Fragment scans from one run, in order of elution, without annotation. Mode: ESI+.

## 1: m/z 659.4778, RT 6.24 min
m_z = 89.0591 int = 0.050; m_z = 133.0861 int = 0.066; m_z = 177.1124 int = 0.023; m_z = 227.2012 int = 1.000; m_z = 228.2041 int = 0.155; m_z = 641.4470 int = 0.113; m_z = 642.4512 int = 0.038; m_z = 659.4774 int = 0.182

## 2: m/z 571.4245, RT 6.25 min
m_z = 89.0592 int = 0.038; m_z = 133.0859 int = 0.050; m_z = 177.1128 int = 0.028; m_z = 227.2012 int = 1.000; m_z = 228.2041 int = 0.161; m_z = 553.3951 int = 0.205; m_z = 554.3971 int = 0.063; m_z = 571.4247 int = 0.133

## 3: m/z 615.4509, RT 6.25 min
m_z = 89.0593 int = 0.045; m_z = 133.0854 int = 0.053; m_z = 177.1122 int = 0.024; m_z = 227.2011 int = 1.000; m_z = 228.2042 int = 0.152; m_z = 597.4218 int = 0.114; m_z = 598.4253 int = 0.038; m_z = 615.4509 int = 0.113

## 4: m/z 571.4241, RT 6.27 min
m_z = 89.0591 int = 0.043; m_z = 133.0864 int = 0.038; m_z = 177.1125 int = 0.022; m_z = 227.2012 int = 1.000; m_z = 228.2044 int = 0.153; m_z = 553.3956 int = 0.171; m_z = 554.3991 int = 0.055; m_z = 571.4258 int = 0.101

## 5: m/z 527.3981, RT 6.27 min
m_z = 89.0594 int = 0.027; m_z = 133.0859 int = 0.038; m_z = 227.2010 int = 1.000; m_z = 228.2043 int = 0.149; m_z = 509.3684 int = 0.149; m_z = 510.3720 int = 0.042; m_z = 527.3990 int = 0.048

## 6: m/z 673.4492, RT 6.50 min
m_z = 80.0544 int = 0.071; m_z = 89.0584 int = 0.070; m_z = 131.0690 int = 0.043; m_z = 133.0866 int = 0.124; m_z = 177.1120 int = 0.129; m_z = 291.2284 int = 0.062; m_z = 363.1785 int = 0.042; m_z = 653.4736 int = 0.057; m_z = 671.4413 int = 0.080; m_z = 673.4446 int = 1.000

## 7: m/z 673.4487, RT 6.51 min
m_z = 87.0449 int = 0.077; m_z = 89.0606 int = 0.138; m_z = 131.0683 int = 0.065; m_z = 165.0901 int = 0.092; m_z = 221.1385 int = 0.100; m_z = 227.1986 int = 0.086; m_z = 671.3979 int = 0.062; m_z = 671.4359 int = 0.107; m_z = 671.4960 int = 0.117; m_z = 673.4457 int = 1.000

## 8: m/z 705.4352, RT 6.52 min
m_z = 89.0583 int = 0.079; m_z = 133.0787 int = 0.062; m_z = 133.1010 int = 0.081; m_z = 145.1013 int = 0.055; m_z = 227.2013 int = 0.066; m_z = 283.2438 int = 0.064; m_z = 702.5035 int = 0.072; m_z = 703.4079 int = 0.073; m_z = 703.4424 int = 0.076; m_z = 705.4374 int = 1.000

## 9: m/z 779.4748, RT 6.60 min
m_z = 227.1968 int = 0.064; m_z = 228.2016 int = 0.060; m_z = 325.2648 int = 0.041; m_z = 775.4789 int = 0.081; m_z = 775.5161 int = 0.083; m_z = 776.4821 int = 0.037; m_z = 776.5075 int = 0.041; m_z = 777.4295 int = 0.044; m_z = 777.4991 int = 0.102; m_z = 779.4761 int = 1.000

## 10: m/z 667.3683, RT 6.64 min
m_z = 227.2022 int = 0.620; m_z = 307.2617 int = 0.096; m_z = 325.2737 int = 0.136; m_z = 487.3079 int = 0.109; m_z = 547.3289 int = 0.136; m_z = 607.3433 int = 0.234; m_z = 608.3439 int = 0.107; m_z = 664.4648 int = 0.089; m_z = 665.3856 int = 0.378; m_z = 667.3647 int = 1.000

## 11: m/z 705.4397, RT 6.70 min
m_z = 87.0468 int = 0.018; m_z = 184.0732 int = 0.027; m_z = 227.2038 int = 0.046; m_z = 228.2059 int = 0.051; m_z = 242.2894 int = 0.020; m_z = 505.2512 int = 0.016; m_z = 702.4986 int = 0.040; m_z = 702.8977 int = 0.017; m_z = 703.4933 int = 0.018; m_z = 705.4401 int = 1.000

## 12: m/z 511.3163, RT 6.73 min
m_z = 89.0602 int = 0.107; m_z = 133.0858 int = 0.087; m_z = 177.1133 int = 0.061; m_z = 227.2016 int = 0.505; m_z = 228.2082 int = 0.100; m_z = 255.2321 int = 0.808; m_z = 256.2351 int = 0.093; m_z = 500.3382 int = 0.033; m_z = 508.2951 int = 0.048; m_z = 511.3201 int = 1.000

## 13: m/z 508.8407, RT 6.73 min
m_z = 89.0592 int = 0.167; m_z = 133.0880 int = 0.069; m_z = 177.1125 int = 0.089; m_z = 227.2014 int = 0.779; m_z = 228.2051 int = 0.177; m_z = 255.2322 int = 1.000; m_z = 256.2358 int = 0.146; m_z = 327.2063 int = 0.067; m_z = 500.3319 int = 0.098; m_z = 507.2908 int = 0.102

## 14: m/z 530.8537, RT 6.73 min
m_z = 89.0595 int = 0.199; m_z = 133.0870 int = 0.060; m_z = 255.2324 int = 1.000; m_z = 256.2346 int = 0.213; m_z = 299.2551 int = 0.055; m_z = 457.2762 int = 0.063; m_z = 520.3677 int = 0.062; m_z = 522.3411 int = 0.067; m_z = 529.2996 int = 0.456; m_z = 530.8584 int = 0.096

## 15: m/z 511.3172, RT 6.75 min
m_z = 89.0586 int = 0.056; m_z = 133.0827 int = 0.077; m_z = 166.0884 int = 0.044; m_z = 227.2012 int = 0.766; m_z = 228.2022 int = 0.164; m_z = 255.2324 int = 0.639; m_z = 256.2354 int = 0.183; m_z = 257.2393 int = 0.035; m_z = 509.3082 int = 0.034; m_z = 511.3184 int = 1.000

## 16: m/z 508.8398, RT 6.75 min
m_z = 89.0578 int = 0.070; m_z = 133.0851 int = 0.105; m_z = 227.2010 int = 0.857; m_z = 228.2055 int = 0.092; m_z = 255.2321 int = 1.000; m_z = 256.2353 int = 0.164; m_z = 465.3467 int = 0.055; m_z = 500.3230 int = 0.045; m_z = 507.2933 int = 0.069; m_z = 508.8437 int = 0.066

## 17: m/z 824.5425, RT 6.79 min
m_z = 255.2325 int = 0.022; m_z = 256.2362 int = 0.020; m_z = 595.3310 int = 0.027; m_z = 820.5939 int = 0.018; m_z = 824.5422 int = 1.000

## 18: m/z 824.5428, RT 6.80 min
m_z = 255.2323 int = 0.023; m_z = 256.2351 int = 0.027; m_z = 595.3315 int = 0.025; m_z = 820.5950 int = 0.016; m_z = 824.5432 int = 1.000

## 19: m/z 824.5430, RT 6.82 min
m_z = 255.2319 int = 0.025; m_z = 256.2366 int = 0.025; m_z = 595.3312 int = 0.017; m_z = 820.5881 int = 0.021; m_z = 821.5960 int = 0.014; m_z = 824.5440 int = 1.000

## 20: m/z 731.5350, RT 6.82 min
m_z = 89.0594 int = 0.060; m_z = 133.0854 int = 0.053; m_z = 255.2324 int = 1.000; m_z = 256.2354 int = 0.183; m_z = 257.2378 int = 0.020; m_z = 507.2796 int = 0.020; m_z = 713.5042 int = 0.070; m_z = 714.5109 int = 0.026; m_z = 731.5346 int = 0.194

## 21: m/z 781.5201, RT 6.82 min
m_z = 779.5132 int = 1.000; m_z = 781.5192 int = 0.103

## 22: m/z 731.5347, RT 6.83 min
m_z = 89.0598 int = 0.056; m_z = 133.0858 int = 0.065; m_z = 177.1125 int = 0.030; m_z = 255.2325 int = 1.000; m_z = 256.2359 int = 0.178; m_z = 257.2381 int = 0.021; m_z = 507.2793 int = 0.027; m_z = 713.5065 int = 0.125; m_z = 714.5065 int = 0.049; m_z = 731.5355 int = 0.348

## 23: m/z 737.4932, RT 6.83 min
m_z = 735.4873 int = 1.000; m_z = 737.4932 int = 0.103

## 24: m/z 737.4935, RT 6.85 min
m_z = 735.4872 int = 1.000; m_z = 737.4937 int = 0.103

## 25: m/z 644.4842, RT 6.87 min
m_z = 89.0592 int = 0.044; m_z = 133.0855 int = 0.049; m_z = 255.2323 int = 1.000; m_z = 256.2358 int = 0.187; m_z = 257.2393 int = 0.020; m_z = 419.2264 int = 0.029; m_z = 625.4518 int = 0.118; m_z = 626.4555 int = 0.050; m_z = 642.4786 int = 0.422; m_z = 644.4849 int = 0.035

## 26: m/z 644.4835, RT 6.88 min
m_z = 89.0595 int = 0.042; m_z = 133.0855 int = 0.051; m_z = 255.2324 int = 1.000; m_z = 256.2354 int = 0.182; m_z = 419.2252 int = 0.033; m_z = 625.4524 int = 0.128; m_z = 626.4565 int = 0.041; m_z = 642.4792 int = 0.443; m_z = 644.4847 int = 0.041

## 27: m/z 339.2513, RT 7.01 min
m_z = 175.1503 int = 0.035; m_z = 200.9274 int = 0.051; m_z = 212.0858 int = 0.060; m_z = 218.8681 int = 0.045; m_z = 249.1886 int = 0.045; m_z = 260.1063 int = 0.049; m_z = 308.7469 int = 0.043; m_z = 337.1367 int = 0.037; m_z = 337.2724 int = 0.046; m_z = 339.2531 int = 1.000

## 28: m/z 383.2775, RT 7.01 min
m_z = 121.1060 int = 0.107; m_z = 171.1418 int = 0.047; m_z = 175.0789 int = 0.107; m_z = 215.0865 int = 0.064; m_z = 237.1486 int = 0.066; m_z = 259.1562 int = 0.054; m_z = 338.3800 int = 0.045; m_z = 381.1861 int = 0.045; m_z = 381.2425 int = 0.105; m_z = 383.2760 int = 1.000

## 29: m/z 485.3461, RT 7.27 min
m_z = 98.9839 int = 0.062; m_z = 114.0917 int = 0.045; m_z = 121.0975 int = 0.042; m_z = 135.1159 int = 0.045; m_z = 191.1815 int = 0.045; m_z = 237.1913 int = 0.058; m_z = 275.1212 int = 0.077; m_z = 465.3447 int = 0.050; m_z = 483.3203 int = 0.043; m_z = 485.3461 int = 1.000

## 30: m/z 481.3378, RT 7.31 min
m_z = 83.0871 int = 0.053; m_z = 89.0584 int = 0.201; m_z = 133.0853 int = 0.302; m_z = 177.1102 int = 0.123; m_z = 221.1390 int = 0.050; m_z = 239.2381 int = 0.050; m_z = 283.1678 int = 0.044; m_z = 283.2624 int = 1.000; m_z = 284.2696 int = 0.219; m_z = 479.3309 int = 0.112

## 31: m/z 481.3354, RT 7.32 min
m_z = 87.0433 int = 0.050; m_z = 89.0590 int = 0.173; m_z = 90.0646 int = 0.026; m_z = 133.0844 int = 0.149; m_z = 155.1007 int = 0.036; m_z = 177.1118 int = 0.068; m_z = 221.1350 int = 0.036; m_z = 239.2344 int = 0.030; m_z = 283.2644 int = 1.000; m_z = 284.2665 int = 0.172

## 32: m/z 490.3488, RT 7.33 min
m_z = 89.0597 int = 0.063; m_z = 133.0850 int = 0.114; m_z = 144.0766 int = 0.040; m_z = 177.1105 int = 0.048; m_z = 188.1037 int = 0.051; m_z = 283.2631 int = 1.000; m_z = 284.2650 int = 0.186; m_z = 373.2111 int = 0.043; m_z = 488.2930 int = 0.086; m_z = 488.7967 int = 0.052

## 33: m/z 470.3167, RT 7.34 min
m_z = 85.1007 int = 0.042; m_z = 89.0572 int = 0.068; m_z = 109.1013 int = 0.059; m_z = 123.1201 int = 0.076; m_z = 133.0869 int = 0.113; m_z = 166.0926 int = 0.046; m_z = 239.2367 int = 0.048; m_z = 283.2632 int = 1.000; m_z = 284.2677 int = 0.127; m_z = 470.3127 int = 0.075

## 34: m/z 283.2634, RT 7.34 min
m_z = 95.0855 int = 0.071; m_z = 121.1016 int = 0.071; m_z = 125.0922 int = 0.068; m_z = 208.8846 int = 0.084; m_z = 228.2461 int = 0.126; m_z = 236.2400 int = 0.079; m_z = 239.8823 int = 0.079; m_z = 252.1277 int = 0.079; m_z = 263.2455 int = 0.071; m_z = 283.2598 int = 1.000

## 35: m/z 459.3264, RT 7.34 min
m_z = 80.0536 int = 0.033; m_z = 87.0422 int = 0.034; m_z = 89.0594 int = 0.201; m_z = 133.0853 int = 0.249; m_z = 155.0969 int = 0.038; m_z = 177.1115 int = 0.080; m_z = 178.1156 int = 0.033; m_z = 283.2624 int = 1.000; m_z = 284.2687 int = 0.183; m_z = 285.2706 int = 0.030

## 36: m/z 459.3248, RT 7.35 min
m_z = 87.0438 int = 0.047; m_z = 89.0591 int = 0.229; m_z = 131.0688 int = 0.048; m_z = 133.0882 int = 0.297; m_z = 134.0899 int = 0.029; m_z = 177.1124 int = 0.206; m_z = 221.1398 int = 0.051; m_z = 239.2368 int = 0.037; m_z = 283.2635 int = 1.000; m_z = 284.2684 int = 0.309

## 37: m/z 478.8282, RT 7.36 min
m_z = 83.0846 int = 0.035; m_z = 89.0590 int = 0.109; m_z = 124.0798 int = 0.039; m_z = 133.0856 int = 0.112; m_z = 177.1108 int = 0.119; m_z = 221.1388 int = 0.039; m_z = 239.2380 int = 0.043; m_z = 283.2636 int = 1.000; m_z = 284.2675 int = 0.189; m_z = 470.3183 int = 0.035

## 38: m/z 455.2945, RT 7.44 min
m_z = 88.0700 int = 0.074; m_z = 121.1021 int = 0.081; m_z = 133.1019 int = 0.087; m_z = 161.1346 int = 0.117; m_z = 206.1959 int = 0.097; m_z = 213.2399 int = 0.074; m_z = 283.2682 int = 0.074; m_z = 395.7266 int = 0.068; m_z = 396.7282 int = 0.091; m_z = 455.2990 int = 1.000

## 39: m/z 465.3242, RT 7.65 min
m_z = 133.0832 int = 0.500; m_z = 225.0571 int = 0.645; m_z = 227.1969 int = 0.564; m_z = 283.0460 int = 0.468; m_z = 294.3154 int = 0.468; m_z = 297.2788 int = 1.000; m_z = 345.2512 int = 0.581; m_z = 371.1095 int = 0.645; m_z = 405.2936 int = 0.629; m_z = 425.3126 int = 0.532

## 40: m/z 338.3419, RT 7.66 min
m_z = 97.1016 int = 0.071; m_z = 123.1157 int = 0.098; m_z = 135.1143 int = 0.082; m_z = 137.1320 int = 0.111; m_z = 142.1186 int = 0.095; m_z = 156.1381 int = 0.125; m_z = 221.2352 int = 0.152; m_z = 303.3077 int = 0.125; m_z = 321.3153 int = 0.177; m_z = 338.3463 int = 1.000

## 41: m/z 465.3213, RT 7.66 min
m_z = 81.0700 int = 0.517; m_z = 135.0805 int = 0.533; m_z = 210.1178 int = 0.683; m_z = 255.2326 int = 0.533; m_z = 267.2643 int = 0.483; m_z = 289.2954 int = 0.500; m_z = 298.2908 int = 0.483; m_z = 312.2932 int = 0.617; m_z = 405.2896 int = 1.000; m_z = 463.2966 int = 0.783

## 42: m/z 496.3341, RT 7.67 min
m_z = 102.0679 int = 0.120; m_z = 133.0853 int = 0.455; m_z = 183.1776 int = 0.150; m_z = 232.1329 int = 0.110; m_z = 437.9059 int = 0.113; m_z = 465.3948 int = 0.123; m_z = 493.3161 int = 0.130; m_z = 494.3509 int = 0.116; m_z = 494.5701 int = 0.665; m_z = 496.3329 int = 1.000

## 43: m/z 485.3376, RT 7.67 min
m_z = 89.0558 int = 0.108; m_z = 133.0859 int = 0.182; m_z = 187.1495 int = 0.115; m_z = 214.8466 int = 0.098; m_z = 305.2836 int = 0.098; m_z = 362.2254 int = 0.165; m_z = 373.1707 int = 0.118; m_z = 482.2620 int = 0.175; m_z = 482.3514 int = 1.000; m_z = 483.3465 int = 0.471

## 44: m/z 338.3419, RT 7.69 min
m_z = 124.1242 int = 0.147; m_z = 125.0926 int = 0.092; m_z = 135.1174 int = 0.087; m_z = 153.1597 int = 0.122; m_z = 156.1393 int = 0.139; m_z = 220.1281 int = 0.079; m_z = 226.2256 int = 0.092; m_z = 251.2365 int = 0.095; m_z = 321.3245 int = 0.155; m_z = 338.3438 int = 1.000

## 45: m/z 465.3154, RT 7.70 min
m_z = 121.1045 int = 0.110; m_z = 175.0987 int = 0.110; m_z = 210.1149 int = 0.137; m_z = 225.0537 int = 0.127; m_z = 233.1625 int = 0.131; m_z = 310.2765 int = 0.113; m_z = 314.1960 int = 0.110; m_z = 356.9783 int = 0.107; m_z = 405.2989 int = 0.196; m_z = 465.3130 int = 1.000

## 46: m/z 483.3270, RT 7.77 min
m_z = 87.0404 int = 0.140; m_z = 144.9633 int = 0.081; m_z = 153.1088 int = 0.059; m_z = 173.1479 int = 0.050; m_z = 303.3175 int = 0.063; m_z = 341.9292 int = 0.046; m_z = 441.8686 int = 0.059; m_z = 480.5504 int = 0.049; m_z = 481.3503 int = 1.000; m_z = 483.3337 int = 0.397

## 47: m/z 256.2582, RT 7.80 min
m_z = 89.0589 int = 0.778; m_z = 98.0970 int = 1.000; m_z = 111.1172 int = 0.472; m_z = 181.1583 int = 0.833; m_z = 184.0816 int = 0.611; m_z = 196.2050 int = 0.472

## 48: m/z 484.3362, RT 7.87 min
m_z = 85.1027 int = 0.074; m_z = 89.0563 int = 0.080; m_z = 166.0919 int = 0.095; m_z = 227.1999 int = 0.109; m_z = 311.2944 int = 1.000; m_z = 312.2979 int = 0.424; m_z = 329.2095 int = 0.056; m_z = 463.2518 int = 0.049; m_z = 481.2729 int = 0.080; m_z = 481.3559 int = 0.055

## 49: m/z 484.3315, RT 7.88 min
m_z = 89.0611 int = 0.118; m_z = 109.1009 int = 0.083; m_z = 115.1117 int = 0.041; m_z = 210.1248 int = 0.050; m_z = 254.1412 int = 0.061; m_z = 267.2704 int = 0.084; m_z = 311.2954 int = 1.000; m_z = 312.2983 int = 0.244; m_z = 313.3099 int = 0.054; m_z = 482.2707 int = 0.047

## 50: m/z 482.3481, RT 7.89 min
m_z = 97.1011 int = 0.046; m_z = 133.0835 int = 0.123; m_z = 144.0752 int = 0.057; m_z = 188.1040 int = 0.061; m_z = 210.1231 int = 0.043; m_z = 267.2672 int = 0.092; m_z = 311.2947 int = 1.000; m_z = 312.2988 int = 0.258; m_z = 480.2973 int = 0.055; m_z = 480.8020 int = 0.053

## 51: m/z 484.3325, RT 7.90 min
m_z = 89.0594 int = 0.103; m_z = 95.0878 int = 0.037; m_z = 133.0837 int = 0.048; m_z = 166.0909 int = 0.042; m_z = 173.1535 int = 0.033; m_z = 188.1055 int = 0.047; m_z = 267.2670 int = 0.072; m_z = 311.2945 int = 1.000; m_z = 312.2982 int = 0.210; m_z = 481.3536 int = 0.029

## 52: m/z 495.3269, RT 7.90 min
m_z = 87.0435 int = 0.034; m_z = 89.0598 int = 0.226; m_z = 131.0714 int = 0.051; m_z = 133.0852 int = 0.267; m_z = 177.1133 int = 0.141; m_z = 267.2715 int = 0.039; m_z = 311.2943 int = 1.000; m_z = 312.2971 int = 0.216; m_z = 313.3074 int = 0.042; m_z = 495.3232 int = 0.874

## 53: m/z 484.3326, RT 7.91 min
m_z = 89.0592 int = 0.074; m_z = 97.1000 int = 0.048; m_z = 133.0831 int = 0.087; m_z = 166.0885 int = 0.051; m_z = 249.2540 int = 0.045; m_z = 267.2662 int = 0.058; m_z = 311.2958 int = 1.000; m_z = 312.2966 int = 0.288; m_z = 351.2039 int = 0.075; m_z = 481.3480 int = 0.054

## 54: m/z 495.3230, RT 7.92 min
m_z = 87.0425 int = 0.026; m_z = 89.0599 int = 0.078; m_z = 133.0858 int = 0.136; m_z = 175.1034 int = 0.025; m_z = 177.1095 int = 0.083; m_z = 221.1394 int = 0.031; m_z = 311.2946 int = 0.435; m_z = 312.2985 int = 0.045; m_z = 493.3631 int = 0.026; m_z = 495.3233 int = 1.000

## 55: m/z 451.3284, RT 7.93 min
m_z = 87.0454 int = 0.092; m_z = 89.0577 int = 0.170; m_z = 95.0849 int = 0.102; m_z = 131.0712 int = 0.077; m_z = 133.0869 int = 0.297; m_z = 177.1136 int = 0.144; m_z = 183.1787 int = 0.069; m_z = 265.1653 int = 0.065; m_z = 311.2964 int = 1.000; m_z = 312.2986 int = 0.323

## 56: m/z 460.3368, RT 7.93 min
m_z = 81.0724 int = 0.080; m_z = 89.0580 int = 0.141; m_z = 95.0880 int = 0.120; m_z = 166.0917 int = 0.118; m_z = 177.0019 int = 0.078; m_z = 267.2689 int = 0.099; m_z = 311.2471 int = 0.080; m_z = 311.2940 int = 1.000; m_z = 312.2948 int = 0.198; m_z = 457.3187 int = 0.082

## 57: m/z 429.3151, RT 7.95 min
m_z = 87.0449 int = 0.092; m_z = 89.0584 int = 0.350; m_z = 109.1003 int = 0.096; m_z = 133.0856 int = 0.319; m_z = 171.1391 int = 0.180; m_z = 177.1089 int = 0.086; m_z = 227.2029 int = 0.117; m_z = 311.2963 int = 1.000; m_z = 312.2995 int = 0.174; m_z = 427.3016 int = 0.143

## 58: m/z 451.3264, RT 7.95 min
m_z = 89.0593 int = 0.377; m_z = 98.9829 int = 0.101; m_z = 131.0732 int = 0.103; m_z = 133.0844 int = 0.185; m_z = 177.1100 int = 0.091; m_z = 183.1710 int = 0.106; m_z = 268.2760 int = 0.062; m_z = 283.1822 int = 0.081; m_z = 311.2945 int = 1.000; m_z = 312.2958 int = 0.188

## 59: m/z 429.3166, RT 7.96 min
m_z = 89.0587 int = 0.385; m_z = 133.0844 int = 0.508; m_z = 177.1136 int = 0.311; m_z = 221.1416 int = 0.123; m_z = 227.1987 int = 0.087; m_z = 265.1683 int = 0.128; m_z = 311.2953 int = 1.000; m_z = 312.2896 int = 0.083; m_z = 313.2631 int = 0.081; m_z = 386.7285 int = 0.069

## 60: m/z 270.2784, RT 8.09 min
m_z = 83.0836 int = 0.063; m_z = 270.2781 int = 1.000

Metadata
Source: Homo sapiens
Instrument: maXis impact HD
Extract: 90% ethanol-water
Material: stool (fecal swab)
Method: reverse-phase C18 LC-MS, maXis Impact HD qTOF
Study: American Gut Phase 1 - Metabolomics
MassIVE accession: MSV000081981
